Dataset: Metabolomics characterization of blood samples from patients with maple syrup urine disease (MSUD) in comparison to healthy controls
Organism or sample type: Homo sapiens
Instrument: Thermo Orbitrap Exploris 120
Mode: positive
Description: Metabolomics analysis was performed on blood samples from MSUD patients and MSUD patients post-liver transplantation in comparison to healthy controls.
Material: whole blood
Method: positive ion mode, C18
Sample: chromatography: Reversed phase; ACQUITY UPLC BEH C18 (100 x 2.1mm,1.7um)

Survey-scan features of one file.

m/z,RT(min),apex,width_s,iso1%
152.0322,7.60,5.2e6,10,-
172.9341,7.60,3.2e6,6,-
234.9884,7.60,2.9e6,8,-
203.1697,7.60,2.5e6,6,-
231.9705,7.61,1.2e7,3,-
213.9598,7.61,1.2e7,3,-
92.0530,7.61,1.1e7,7,-
182.1024,7.61,7.3e6,6,-
215.9574,7.61,6.8e6,4,-
405.8937,7.61,6.4e6,6,-
232.9910,7.61,5.9e6,7,-
217.1156,7.61,5.5e6,8,-
251.0012,7.61,5.4e6,11,-
282.0053,7.61,5.3e6,6,-
176.0891,7.61,5.2e6,6,-
349.9734,7.61,5.1e6,4,-
186.0609,7.61,4.8e6,8,-
351.9708,7.61,4.8e6,6,-
173.1411,7.61,4.4e6,12,-
184.0817,7.61,4.1e6,7,-
162.0792,7.61,4.0e6,10,-
252.9985,7.61,3.9e6,6,-
103.5507,7.61,3.9e6,6,-
160.0870,7.61,3.6e6,8,-
186.1155,7.61,3.3e6,6,-
320.0669,7.61,2.7e6,6,-
413.9248,7.62,9.5e6,4,-
181.0819,7.62,9.4e6,11,-
141.0562,7.62,8.7e6,7,-
84.0380,7.62,8.4e6,7,-
97.0012,7.62,8.2e6,7,-
233.9677,7.62,7.3e6,11,-
130.5219,7.62,6.8e6,6,-
187.0813,7.62,6.4e6,7,-
112.5660,7.62,6.1e6,2,-
424.9247,7.62,4.1e6,5,-
100.0503,7.62,4.0e6,6,-
403.8962,7.62,3.8e6,6,-
258.9187,7.62,3.5e6,3,-
258.0482,7.62,3.4e6,4,-
